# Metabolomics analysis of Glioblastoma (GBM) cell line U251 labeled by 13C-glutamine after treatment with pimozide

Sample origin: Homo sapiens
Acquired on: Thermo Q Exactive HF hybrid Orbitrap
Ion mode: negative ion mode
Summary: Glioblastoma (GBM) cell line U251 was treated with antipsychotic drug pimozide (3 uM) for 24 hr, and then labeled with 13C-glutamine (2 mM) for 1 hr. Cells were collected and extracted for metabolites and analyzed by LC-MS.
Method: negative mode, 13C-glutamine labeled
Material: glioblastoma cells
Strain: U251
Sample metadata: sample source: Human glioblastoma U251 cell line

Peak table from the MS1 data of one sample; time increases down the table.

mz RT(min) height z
65.014 1.02 3.9e5 1
66.009 1.02 1.5e5 -
65.998 1.02 1.4e5 -
138.915 1.03 4.0e5 -
143.865 1.03 4.0e5 -
112.985 1.03 2.6e5 -
104.954 1.04 1.1e6 -
159.845 1.04 8.6e5 -
338.711 1.04 6.7e5 -
170.871 1.04 6.5e5 -
141.868 1.04 6.5e5 -
222.795 1.04 6.3e5 -
198.808 1.04 5.6e5 -
354.686 1.04 4.0e5 -
382.721 1.04 3.5e5 -
248.973 1.04 3.4e5 -
121.944 1.04 3.1e5 -
340.712 1.04 1.9e5 -
189.858 1.04 1.0e6 -
346.727 1.04 9.5e5 -
119.947 1.04 9.4e5 -
436.852 1.04 9.0e5 -
330.753 1.04 8.7e5 -
218.801 1.04 8.4e5 -
454.822 1.04 8.0e5 -
438.848 1.04 7.9e5 -
460.647 1.04 7.7e5 -
336.715 1.04 6.9e5 -
512.782 1.04 6.9e5 -
458.650 1.04 6.9e5 -
416.666 1.04 6.8e5 -
170.855 1.04 6.8e5 -
434.854 1.04 6.6e5 -
494.809 1.04 6.0e5 -
390.756 1.04 5.9e5 -
450.828 1.04 5.7e5 -
518.606 1.04 5.5e5 -
442.678 1.04 5.4e5 -
378.893 1.04 5.3e5 -
404.685 1.04 5.3e5 -
496.808 1.04 5.1e5 -
444.674 1.04 4.5e5 -
334.717 1.04 4.5e5 -
352.688 1.04 4.2e5 -
520.603 1.04 4.1e5 -
357.838 1.04 4.0e5 -
239.924 1.04 4.0e5 -
468.800 1.04 3.9e5 -
138.860 1.04 3.7e5 -
242.790 1.04 3.4e5 -
388.712 1.04 2.7e5 -
592.538 1.04 2.6e5 -
278.829 1.04 2.6e5 -
230.811 1.04 2.5e5 -
356.709 1.04 2.2e5 -
240.793 1.04 2.2e5 -
228.813 1.04 1.1e6 -
340.736 1.04 1.1e6 -
452.826 1.04 1.1e6 -
332.798 1.04 1.1e6 -
322.932 1.04 1.0e6 -
404.733 1.04 9.4e5 -
386.714 1.04 9.0e5 -
402.689 1.04 8.8e5 -
400.692 1.04 8.8e5 -
274.839 1.04 8.3e5 -
358.707 1.04 8.0e5 -
406.730 1.04 8.0e5 -
402.736 1.04 7.9e5 -
510.784 1.04 7.7e5 -
269.929 1.04 7.6e5 -
384.718 1.04 7.6e5 -
360.704 1.04 7.5e5 -
338.906 1.04 6.7e5 -
290.813 1.04 6.4e5 -
304.743 1.04 6.0e5 -
418.663 1.04 6.0e5 -
386.762 1.04 6.0e5 -
376.896 1.04 5.7e5 -
420.707 1.04 5.7e5 -
462.644 1.04 5.7e5 -
236.866 1.04 5.3e5 -
474.625 1.04 5.1e5 -
576.566 1.04 4.9e5 -
394.867 1.04 4.3e5 -
390.804 1.04 4.2e5 -
271.926 1.04 3.5e5 -
294.824 1.04 3.0e5 -
290.766 1.04 2.8e5 -
398.909 1.04 2.8e5 -
440.893 1.04 2.6e5 -
299.879 1.04 2.6e5 -
350.692 1.04 2.6e5 -
101.072 1.04 2.3e5 -
334.795 1.04 2.1e5 -
464.689 1.04 2.1e5 -
307.901 1.04 2.0e5 -
502.632 1.04 1.9e5 -
274.792 1.04 1.9e5 -
388.759 1.04 1.2e6 -
228.861 1.04 1.1e6 -
298.752 1.04 1.0e6 -
249.943 1.04 7.9e5 -
264.973 1.04 7.9e5 -
146.059 1.04 6.6e5 -
322.979 1.04 5.2e5 -
272.931 1.04 3.2e5 -
292.827 1.04 3.1e5 -
280.947 1.04 2.9e5 -
218.873 1.04 2.5e5 -
93.804 1.04 2.4e5 -
350.885 1.04 2.0e5 -
340.757 1.04 1.8e5 -
292.926 1.04 1.7e5 -
348.772 1.04 1.1e6 -
234.869 1.04 8.3e5 -
230.858 1.04 7.7e5 -
293.924 1.04 5.7e5 -
334.842 1.04 3.0e5 -
438.897 1.04 2.4e5 -
205.963 1.04 2.2e5 -
253.009 1.04 2.0e5 -
465.947 1.04 1.8e5 -
380.938 1.05 8.3e5 -
245.921 1.05 8.1e5 -
332.845 1.05 7.6e5 -
235.965 1.05 7.4e5 -
250.860 1.05 7.3e5 -
247.947 1.05 7.0e5 -
220.992 1.05 6.6e5 -
382.934 1.05 6.1e5 -
362.748 1.05 5.8e5 -
348.819 1.05 5.5e5 -
213.968 1.05 5.5e5 -
392.802 1.05 2.9e5 -
366.004 1.05 2.7e5 -
350.816 1.05 2.5e5 -
252.857 1.05 2.2e5 -
304.791 1.05 2.2e5 -
297.882 1.05 2.1e5 -
233.968 1.05 1.2e6 -
352.028 1.05 1.1e6 -
409.986 1.05 9.7e5 -
172.899 1.05 8.6e5 -
183.963 1.05 7.9e5 -
407.989 1.05 7.6e5 -
226.949 1.05 6.3e5 -
412.030 1.05 6.2e5 -
243.966 1.05 5.7e5 -
396.912 1.05 5.7e5 -
290.861 1.05 5.2e5 -
156.025 1.05 5.2e5 -
216.881 1.05 4.8e5 -
196.811 1.05 4.5e5 -
425.961 1.05 4.0e5 -
193.980 1.05 2.2e5 -
74.025 1.05 1.0e6 -
131.046 1.05 9.2e5 -
248.863 1.05 7.1e5 -
209.081 1.05 2.8e5 -
469.989 1.05 2.4e5 -
221.060 1.05 9.8e5 -
243.039 1.05 9.0e5 -
172.867 1.05 2.0e5 -
361.919 1.06 6.7e5 -
276.884 1.06 5.5e5 -
232.902 1.06 2.1e5 -
88.040 1.06 9.8e5 -
301.916 1.06 9.0e5 -
314.097 1.06 7.4e5 -
339.937 1.06 7.2e5 -
277.937 1.06 7.1e5 -
381.921 1.06 3.2e5 -
461.107 1.06 9.2e5 -
463.105 1.06 2.5e5 -
303.960 1.06 1.1e6 -
373.039 1.06 6.1e5 -
395.021 1.06 5.8e5 -
355.901 1.06 5.4e5 -
373.102 1.06 5.1e5 -
279.934 1.06 5.0e5 -
407.945 1.06 2.7e5 -
523.107 1.06 2.6e5 -
224.839 1.07 1.0e6 -
211.001 1.07 8.5e5 -
375.018 1.07 7.0e5 -
472.996 1.07 6.0e5 -
410.996 1.07 5.5e5 -
322.031 1.07 3.1e5 -
98.974 1.07 2.7e5 -
395.084 1.07 2.5e5 -
273.916 1.07 9.7e5 -
129.019 1.07 7.1e5 -
451.013 1.07 1.1e6 -
245.027 1.07 7.2e5 -
401.937 1.07 6.9e5 -
295.897 1.07 6.5e5 -
293.099 1.07 5.9e5 -
219.063 1.07 3.1e5 -
325.961 1.07 2.6e5 -
506.096 1.07 2.5e5 -
237.939 1.07 9.9e5 -
333.058 1.07 3.0e5 -
140.967 1.08 6.2e5 -
554.998 1.08 2.8e5 -
332.058 1.08 2.6e5 -
219.045 1.08 7.9e5 -
259.022 1.08 5.9e5 -
338.025 1.08 5.8e5 -
231.023 1.08 2.6e5 -
387.118 1.08 2.6e5 -
413.058 1.08 2.0e5 -
293.900 1.08 1.0e6 -
300.049 1.08 7.6e5 -
118.999 1.08 5.5e5 -
214.034 1.08 3.6e5 -
183.963 1.08 2.0e5 -
186.865 1.08 5.5e5 -
171.041 1.08 5.3e5 -
115.004 1.08 3.0e5 -
247.994 1.08 7.9e5 -
213.007 1.08 5.3e5 -
427.964 1.08 5.0e5 -
187.038 1.08 4.8e5 -
357.082 1.08 2.8e5 -
277.051 1.08 2.3e5 -
172.899 1.08 2.1e5 -
275.053 1.09 8.1e5 -
197.979 1.09 5.5e5 -
302.010 1.09 2.3e5 -
449.945 1.09 1.9e5 -
149.009 1.09 5.3e5 -
126.003 1.09 5.0e5 -
136.918 1.09 7.8e5 -
443.046 1.09 6.2e5 -
395.038 1.09 5.5e5 -
499.022 1.10 7.0e5 -
152.986 1.10 6.9e5 -
339.072 1.10 5.8e5 -
262.073 1.10 4.6e5 -
477.041 1.10 4.5e5 -
184.001 1.10 4.5e5 -
329.112 1.10 4.3e5 -
316.043 1.10 4.1e5 -
421.064 1.10 7.1e5 -
198.971 1.10 4.2e5 -
116.047 1.10 3.6e5 -
405.982 1.10 2.3e5 -
323.079 1.10 2.2e5 -
284.843 1.10 2.2e5 -
152.023 1.10 2.1e5 -
338.066 1.10 1.0e6 -
401.045 1.10 6.4e5 -
230.007 1.10 2.2e5 -
352.028 1.10 1.9e5 -
192.988 1.10 1.9e5 -
120.012 1.10 8.6e5 -
198.918 1.10 5.3e5 -
296.999 1.10 2.2e5 -
327.943 1.10 1.7e5 -
117.019 1.11 2.4e5 -
206.967 1.11 2.1e5 -
293.982 1.11 4.7e5 -
138.860 1.11 3.9e5 -
131.082 1.11 1.6e5 -
232.010 1.11 8.7e5 -
131.723 1.11 2.0e5 -
174.088 1.11 2.0e5 -
264.952 1.11 1.4e5 -
200.015 1.11 4.4e5 -
437.022 1.11 4.3e5 -
133.202 1.11 3.7e5 -
336.011 1.11 2.3e5 -
482.982 1.11 2.1e5 -
140.986 1.12 7.5e5 -
277.050 1.12 1.5e5 -
152.002 1.12 3.7e5 -
72.993 1.12 1.6e5 -
269.039 1.13 6.7e5 -
571.873 1.13 2.0e5 -
203.067 1.13 1.0e6 -
193.036 1.13 3.2e5 -
289.969 1.13 2.4e5 -
449.942 1.13 1.5e5 -
216.919 1.13 6.6e5 -
601.936 1.13 1.9e5 -
269.983 1.13 6.3e5 -
178.006 1.13 2.3e5 -
138.915 1.13 1.5e5 -
311.097 1.13 1.8e5 -
503.958 1.14 1.0e6 -
268.801 1.14 1.5e5 -
88.988 1.14 7.6e5 -
154.881 1.14 1.6e5 -
180.333 1.14 3.6e5 -
325.945 1.14 3.2e5 -
306.041 1.14 3.9e5 -
205.082 1.14 1.8e5 -
304.044 1.15 1.1e6 -
283.078 1.15 6.1e5 -
144.349 1.15 1.8e5 -
206.967 1.15 1.6e5 -
196.074 1.15 1.5e5 -
142.975 1.15 1.3e5 -
367.136 1.15 4.2e5 -
350.031 1.15 1.5e5 -
302.100 1.15 1.7e5 -
260.979 1.15 1.2e5 -
141.868 1.15 3.3e5 -
333.059 1.15 1.6e5 -
189.858 1.16 9.9e5 -
231.023 1.16 5.0e5 -
194.937 1.16 3.8e5 -
147.773 1.16 2.0e5 -
177.004 1.16 1.6e5 -
133.014 1.16 8.4e5 -
232.093 1.16 1.5e5 -
601.008 1.17 9.7e5 -
622.991 1.17 2.4e5 -
616.982 1.17 1.6e5 -
260.088 1.17 3.8e5 -
98.974 1.17 1.3e5 -
377.085 1.17 1.1e6 -
334.056 1.17 3.9e5 -
346.072 1.17 1.4e5 -
332.058 1.17 9.8e5 -
491.064 1.17 1.1e5 -
110.976 1.17 6.6e5 -
165.034 1.17 5.6e5 -
344.075 1.17 5.2e5 -
176.056 1.17 3.5e5 -
175.072 1.17 3.1e5 -
273.002 1.17 1.1e5 -
433.107 1.17 1.1e5 -
183.036 1.18 1.2e5 -
273.120 1.18 1.2e5 -
654.942 1.18 2.4e5 -
706.987 1.18 1.5e5 -
68.394 1.18 1.2e5 -
233.078 1.18 5.4e5 -
119.947 1.18 4.7e5 -
603.004 1.18 4.2e5 -
581.031 1.18 4.1e5 -
685.005 1.18 3.7e5 -
644.988 1.18 3.6e5 -
191.020 1.18 3.4e5 -
421.063 1.18 1.3e5 -
228.064 1.18 1.2e5 -
206.967 1.19 1.3e5 -
459.969 1.19 2.7e5 -
181.966 1.19 1.2e5 -
424.977 1.19 1.2e5 -
250.860 1.19 1.2e5 -
133.034 1.19 1.2e5 -
368.999 1.19 3.0e5 -
226.949 1.19 3.3e5 -
289.969 1.19 2.2e5 -
202.802 1.19 1.2e5 -
154.062 1.19 1.2e5 -
268.801 1.20 2.6e5 -
170.871 1.20 8.2e5 -
119.976 1.20 7.1e5 -
172.868 1.20 5.9e5 -
290.099 1.20 3.2e5 -
265.993 1.20 3.2e5 -
210.842 1.20 2.1e5 -
247.042 1.20 2.1e5 -
222.044 1.20 1.2e5 -
270.798 1.20 1.1e5 -
150.886 1.21 8.2e5 -
156.916 1.21 8.0e5 -
350.102 1.21 7.1e5 -
360.970 1.21 6.3e5 -
260.088 1.21 3.8e5 -
154.881 1.21 2.9e5 -
185.057 1.21 2.8e5 -
179.056 1.21 2.8e5 -
260.979 1.21 2.1e5 -
200.805 1.21 6.3e5 -
203.799 1.21 5.0e5 -
266.804 1.21 1.3e5 -
131.046 1.21 1.2e5 -
366.057 1.21 3.5e5 -
161.850 1.21 1.3e5 -
212.877 1.21 2.6e5 -
220.797 1.21 2.0e5 -
282.065 1.21 5.1e5 -
104.954 1.22 8.0e5 -
270.845 1.22 1.5e5 -
180.900 1.22 9.6e5 -
209.834 1.22 4.6e5 -
133.052 1.22 3.1e5 -
339.992 1.22 2.5e5 -
69.009 1.22 2.4e5 -
98.025 1.22 2.4e5 -
166.014 1.22 2.4e5 -
118.931 1.22 2.2e5 -
406.070 1.22 1.7e5 -
225.061 1.22 5.0e5 -
182.897 1.22 3.5e5 -
